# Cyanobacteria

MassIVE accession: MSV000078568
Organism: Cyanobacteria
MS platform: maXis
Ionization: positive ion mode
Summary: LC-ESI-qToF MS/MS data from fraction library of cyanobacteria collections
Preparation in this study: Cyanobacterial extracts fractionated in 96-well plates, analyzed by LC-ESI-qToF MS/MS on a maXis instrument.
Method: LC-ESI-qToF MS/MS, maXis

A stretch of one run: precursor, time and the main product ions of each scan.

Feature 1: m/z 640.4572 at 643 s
strong (>30%): 221.146 226.952 246.133 283.268 284.258 333.165 395.347 403.322 469.258 471.097 501.358 503.358 518.395 557.236 601.459 606.882 615.498 635.449 637.301 637.577 637.963 638.451

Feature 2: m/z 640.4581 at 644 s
strong (>30%): 136.121 153.131 225.214 226.956 283.265 311.286 324.226 360.146 403.196 449.199 501.371 515.209 517.376 572.220 593.309 598.552 632.402 637.493 637.529 638.379 638.445 638.489

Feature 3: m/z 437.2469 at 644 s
strong (>30%): 119.087 180.173 184.890 221.148 231.095 256.310 315.156 320.856 324.979 328.160 371.153 417.393 419.329 428.002 434.347 435.147 435.210 435.281 435.322

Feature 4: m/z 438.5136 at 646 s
strong (>30%): 130.979 188.990 214.250 242.277 261.105 300.969 315.155 334.768 371.155 401.291 405.246 406.228 436.349
medium (5-30%): 283.302 301.208 316.154 371.233 372.175 393.009 397.399 435.200 435.268

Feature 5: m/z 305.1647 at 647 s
strong (>30%): 305.160
weak (<5%): 107.962 128.951 169.035 190.089 236.153 236.982 243.193 247.146 258.064 280.130 295.030 301.168 301.206 303.143 303.205 303.285

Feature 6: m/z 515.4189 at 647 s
strong (>30%): 108.078 143.107 163.001 192.179 226.949 228.954 233.169 242.926 249.095 270.989 289.144 316.254 317.217 382.309 417.233 441.291 460.083 477.307 491.280 507.354 513.290 513.397

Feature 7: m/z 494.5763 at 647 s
strong (>30%): 121.066 226.956 227.126 353.265
medium (5-30%): 122.069 123.116 166.094 172.108 189.094 227.175 228.131 263.157 354.265 357.206 359.896 363.300 382.208 432.416 455.112 455.309 456.374 491.308

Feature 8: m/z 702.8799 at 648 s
strong (>30%): 158.965 541.220 599.282 701.332
medium (5-30%): 226.955 277.145 362.928 430.918 498.898 509.204 529.444 542.213 555.225 556.232 566.890 583.273 600.280 607.296 637.504 656.306 657.301 658.317

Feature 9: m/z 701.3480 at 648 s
strong (>30%): 226.950 362.923 430.913
medium (5-30%): 158.964 283.187 312.299 373.271 374.268 431.919 496.182 498.904 509.193 541.229 542.221 561.452 562.455 566.892 656.302 657.302 658.303 698.436 699.526

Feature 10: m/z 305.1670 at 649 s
strong (>30%): 241.234 249.187 263.206 303.132 303.192

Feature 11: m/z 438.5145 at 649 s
strong (>30%): 130.945 138.041 151.074 152.061 164.062 171.004 206.999 216.922 235.908 239.149 242.287 267.152 300.965 302.980 315.160 346.819 351.130 371.108 371.165 372.166 436.241 436.991

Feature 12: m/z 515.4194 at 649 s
strong (>30%): 131.072 198.020 226.947 232.120 243.940 307.140 311.180 449.434 471.106 473.116 477.303 513.406 513.462
medium (5-30%): 116.048 135.005 172.858 213.109 237.120 250.177 289.138 441.294 485.284

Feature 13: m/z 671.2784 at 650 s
strong (>30%): 593.237 595.234 621.228 654.253
medium (5-30%): 283.260 350.277 492.207 493.188 521.213 536.194 538.212 549.209 575.264 585.250 594.235 596.237 622.239 624.232 640.441 653.247 655.247 669.487

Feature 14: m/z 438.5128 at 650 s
strong (>30%): 138.037 151.045 156.084 186.228 189.993 198.225 212.237 214.250 242.100 295.743 302.819 315.161 320.885 329.322 331.111 367.675 371.169 389.258 394.298 395.354 435.219 436.240

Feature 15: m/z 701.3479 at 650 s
strong (>30%): 158.962 226.953 373.277 430.917 498.904 541.226 557.250 656.302 657.304 699.489
medium (5-30%): 265.164 336.254 362.929 441.287 536.224 546.505 555.239 599.261 637.479 655.290 698.448 699.589

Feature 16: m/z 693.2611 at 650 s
strong (>30%): 311.287 373.274 405.325 498.216 499.264 501.390 502.243 517.164 525.284 625.250 633.217 634.251 635.243 658.286 661.236 663.224 675.229 677.208 689.449 690.587 691.461 691.504

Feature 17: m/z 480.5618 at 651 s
strong (>30%): 441.300
medium (5-30%): 123.116 135.052 192.039 228.275 229.087 272.164 297.109 413.217 413.274 415.274 416.215 419.269 441.360 442.298 443.302 443.341 477.234 477.311 478.321 478.785 478.817

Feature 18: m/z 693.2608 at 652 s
strong (>30%): 159.004 173.128 216.980 311.375 511.330 517.344 528.377 539.338 561.593 562.598 581.406 586.396 598.420 608.380 633.380 634.390 635.391 635.475 657.427 675.418 689.708 691.715

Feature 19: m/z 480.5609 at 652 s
strong (>30%): 441.413
medium (5-30%): 123.145 133.123 135.151 149.059 167.080 179.156 227.192 231.074 283.265 297.243 315.225 345.090 363.337 411.269 433.442 442.418 447.893 463.935 477.440 477.928 478.447

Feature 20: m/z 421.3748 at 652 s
strong (>30%): 149.061 155.071 167.072 168.117 217.106 218.999 221.124 223.122 227.016 278.174 288.050 321.234 328.373 337.233 365.045 400.343 407.449 419.216 419.343 419.373 419.421 419.762

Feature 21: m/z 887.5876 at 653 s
strong (>30%): 455.545 531.524 591.559 592.565 609.582
medium (5-30%): 227.066 441.535 442.524 469.534 532.513 536.507 548.495 549.531 559.521 577.549 593.574 607.577 608.566 610.591 870.003 884.932 885.784

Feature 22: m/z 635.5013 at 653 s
strong (>30%): 159.043 227.069 363.118 431.136 633.791
medium (5-30%): 175.202 209.260 211.199 226.797 265.204 266.294 291.358 371.401 432.128 433.144 450.543 499.156 597.213 614.611 620.184 632.842 632.910

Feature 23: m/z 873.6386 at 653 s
strong (>30%): 441.525 455.546 456.558
medium (5-30%): 159.049 197.844 227.071 246.260 315.315 349.268 412.299 438.727 439.736 442.529 457.503 457.543 457.554 471.348 600.564 618.703 839.899 871.017 872.098

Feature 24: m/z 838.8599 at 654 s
strong (>30%): 227.068 441.523 442.526
medium (5-30%): 159.044 255.202 269.303 315.319 336.333 363.117 425.457 431.129 437.415 439.365 499.161 507.497 567.173 620.709 635.195 703.228 724.258 771.257 771.888

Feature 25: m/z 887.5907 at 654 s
strong (>30%): 455.430 591.410 592.415 609.424
medium (5-30%): 266.038 441.420 456.430 458.387 469.408 494.677 504.377 521.381 531.371 532.382 533.398 549.387 559.372 560.393 608.415 610.423 869.802 885.801

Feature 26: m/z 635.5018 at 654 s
strong (>30%): 159.004 209.209 227.011 363.022 431.026 449.439 499.043 633.623
medium (5-30%): 150.170 169.179 193.242 265.253 266.035 283.332 381.297 394.363 450.438 561.589 632.636 632.711 633.821 633.916

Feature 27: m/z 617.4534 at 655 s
strong (>30%): 107.994 123.143 136.143 220.184 227.231 269.267 325.277 329.348 441.433 466.480 506.285 531.418 559.425 560.424 583.066 584.031 614.497 614.620 614.711 615.510 615.540 615.640

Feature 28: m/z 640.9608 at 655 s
strong (>30%): 209.203 223.158 231.162 244.005 263.241 283.337 341.338 362.435 438.001 450.440 451.445 455.422 467.473 497.477 501.515 555.565 569.472 630.130 637.632 638.590 638.635 638.796

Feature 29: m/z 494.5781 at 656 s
strong (>30%): 227.012 455.428
medium (5-30%): 121.099 136.147 149.053 159.003 227.183 227.219 245.218 313.391 363.014 406.494 412.238 452.474 456.436 456.499 457.430 480.507 487.932 491.371 491.522 492.676

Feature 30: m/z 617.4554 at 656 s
strong (>30%): 47.905 207.187 215.193 224.113 287.270 287.321 307.267 316.027 344.322 363.022 441.407 473.229 485.352 488.223 531.464 587.001 587.427 614.495 614.567 615.397 615.558 615.617

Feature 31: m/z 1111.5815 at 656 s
strong (>30%): 693.425 694.425 695.419
medium (5-30%): 671.434 696.424 697.427
weak (<5%): 349.357 698.412

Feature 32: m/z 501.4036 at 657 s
strong (>30%): 227.067
medium (5-30%): 135.075 159.048 245.091 245.281 250.236 257.091 275.256 297.360 315.357 317.362 345.386 357.337 363.121 389.047 416.436 431.125 431.168 455.656 457.555 459.534 499.075

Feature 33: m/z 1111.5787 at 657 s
strong (>30%): 693.601 694.604 695.602
medium (5-30%): 671.620 696.599 697.612
weak (<5%): 227.066 402.149 658.614 673.616 674.618

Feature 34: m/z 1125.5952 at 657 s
strong (>30%): 693.603 694.605 695.600
medium (5-30%): 696.600
weak (<5%): 697.609

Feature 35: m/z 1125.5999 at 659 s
strong (>30%): 693.420 694.426 695.422
medium (5-30%): 159.005 227.013 271.057 363.020 364.027 435.337 448.018 501.273 516.547 696.418 697.417 913.220 1056.038 1123.871
weak (<5%): 229.064 259.202 355.172 492.381 768.398

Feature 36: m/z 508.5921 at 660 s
strong (>30%): 135.118 150.131 153.083 161.124 194.125 226.941 227.130 274.139 282.322 289.957 305.263 339.158 353.270 367.274 371.160 374.903 377.148 441.302 447.906 469.349 471.100 505.353

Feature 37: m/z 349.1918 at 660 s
strong (>30%): 125.021 135.005 190.009 309.168 347.179 347.231 347.322

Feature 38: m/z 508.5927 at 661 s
strong (>30%): 227.128 353.264 441.300 442.298 506.563
medium (5-30%): 99.082 121.062 184.896 226.821 226.944 238.918 243.106 284.960 367.279 433.359 437.290 471.104 474.462 497.319 505.247 506.416 506.804

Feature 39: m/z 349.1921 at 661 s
strong (>30%): 132.829 142.121 158.972 160.148 227.202 233.227 303.188 308.277 347.139 347.180 347.242 347.289

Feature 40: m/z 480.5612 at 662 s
strong (>30%): 441.297 442.295
medium (5-30%): 125.113 127.052 149.018 168.110 218.077 252.137 275.134 275.165 298.161 373.168 413.186 417.293 420.216 434.332 435.287 443.300 446.339 477.553 477.783 478.266

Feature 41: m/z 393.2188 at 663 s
strong (>30%): 120.988 126.038 130.993 158.955 161.134 189.078 190.100 226.949 251.125 315.158 323.140 356.109 360.692 390.266 390.360 391.203 391.291

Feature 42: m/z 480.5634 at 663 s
strong (>30%): 149.023 441.298 442.304 477.306
medium (5-30%): 155.183 158.965 166.068 181.164 200.052 238.178 240.224 252.226 275.174 276.953 289.180 294.184 342.258 343.131 384.763 414.276 441.135 478.776

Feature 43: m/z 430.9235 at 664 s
strong (>30%): 226.952
medium (5-30%): 90.980 127.148 141.162 149.024 158.963 163.113 214.077 215.109 221.141 227.952 228.957 257.112 276.989 277.178 293.186 298.939 311.294 362.922 363.346 428.268 429.313

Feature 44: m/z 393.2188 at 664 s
strong (>30%): 137.059 155.081 215.170 226.954 279.222 322.984 349.276 367.156 390.136 391.185 391.225 391.266

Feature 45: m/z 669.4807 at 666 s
strong (>30%): 107.973 211.098 226.956 283.267 311.288 312.293 430.915 469.975 535.435 632.380 667.409 667.499 667.980
medium (5-30%): 199.163 202.085 263.167 400.224 571.377 640.464 666.439 667.333 667.614

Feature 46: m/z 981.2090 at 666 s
strong (>30%): 541.213 556.246 655.289 656.298
medium (5-30%): 226.948 375.215 425.293 430.915 511.202 513.259 542.216 547.468 548.463 555.232 557.244 558.299 581.280 612.245 657.297 671.493 785.511 978.643

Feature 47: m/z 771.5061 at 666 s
strong (>30%): 158.965 226.952 362.929 430.907 498.913 769.443 769.638
medium (5-30%): 151.003 193.098 200.947 234.163 265.178 324.171 337.118 351.204 405.299 431.936 463.310 494.920 545.335 637.475 755.412

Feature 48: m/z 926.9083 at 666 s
strong (>30%): 494.564 495.566
medium (5-30%): 150.130 158.970 226.944 226.966 252.877 266.125 278.104 385.229 417.204 455.303 496.573 497.401 507.143 508.573 535.443 605.281 694.537 787.836 923.012 923.624

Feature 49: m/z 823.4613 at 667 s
strong (>30%): 535.270 536.274
medium (5-30%): 137.059 226.957 271.163 342.237 461.249 537.269 548.331 549.272 559.270 568.334 588.264 613.327 619.296 620.293 624.781 753.533 758.512 819.627 821.537 821.591

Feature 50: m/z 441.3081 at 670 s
strong (>30%): 438.503 439.505
medium (5-30%): 123.120 170.998 174.946 187.026 275.105 311.218 332.171 342.217 357.156 371.173 371.222 371.843 393.996 401.008 403.289 416.375 438.250 439.235 439.414 439.776

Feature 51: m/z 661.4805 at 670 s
strong (>30%): 117.032 151.108 186.132 189.102 190.173 235.154 293.126 345.031 349.199 350.196 362.925 363.285 405.223 522.081 522.259 599.753 658.372 658.479 658.525 659.371
medium (5-30%): 248.154 282.285

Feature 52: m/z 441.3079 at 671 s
strong (>30%): 438.503 439.504
medium (5-30%): 109.096 172.202 184.123 212.235 280.146 302.187 303.007 306.898 311.063 312.267 315.174 371.155 373.021 382.338 397.271 399.209 435.199 438.163 438.275 439.367

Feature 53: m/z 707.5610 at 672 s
strong (>30%): 451.338
medium (5-30%): 97.102 147.085 195.099 226.951 231.101 247.130 253.066 279.195 332.196 338.096 365.178 369.200 382.311 431.135 452.344 494.555 495.259 503.510 566.232 669.946 670.470

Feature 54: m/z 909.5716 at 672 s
strong (>30%): 494.564 495.564 633.303
medium (5-30%): 226.952 385.235 496.575 537.225 538.231 539.244 555.230 557.229 559.269 561.280 581.219 587.258 587.333 613.227 631.253 634.319 702.875 906.544 907.505

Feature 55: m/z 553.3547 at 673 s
strong (>30%): 497.273 498.282 550.631 551.352
medium (5-30%): 158.959 199.104 223.096 228.089 228.140 271.158 282.315 296.339 298.342 313.287 365.212 407.185 441.217 499.274 499.305 551.465 551.555 551.634

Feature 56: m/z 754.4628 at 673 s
strong (>30%): 165.128 226.949 239.240 319.195 319.238 320.241 337.181 355.071 408.242 409.216 417.913 418.932 430.918 455.334 475.170 495.333 565.268 570.456 698.399 747.359 751.518 751.570

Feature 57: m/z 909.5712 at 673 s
strong (>30%): 494.564
medium (5-30%): 135.099 158.958 226.952 362.921 362.949 419.340 495.566 496.571 537.218 538.231 539.229 555.232 613.217 631.254 632.256 633.300 634.887 635.217 905.576 906.549 907.535

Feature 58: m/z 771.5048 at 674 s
strong (>30%): 122.098 158.960 201.087 226.950 362.920 430.910 455.317 459.368 476.199 494.559 498.890 515.268 527.211 540.896 542.221 566.876 634.894 637.494 707.531 768.422 768.461 769.436

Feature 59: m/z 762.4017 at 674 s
strong (>30%): 559.413 560.420 619.455 620.454 703.550
medium (5-30%): 108.113 227.009 461.353 495.700 515.374 520.373 525.090 561.427 587.418 588.417 621.454 622.459 630.506 631.507 704.558 760.670 760.732

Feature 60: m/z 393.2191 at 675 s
strong (>30%): 134.131 135.131 149.057 159.007 171.118 172.164 173.183 207.059 227.015 247.201 259.052 275.982 306.972 309.298 323.238 351.243 351.388 359.336 390.304 391.298 391.311 391.372
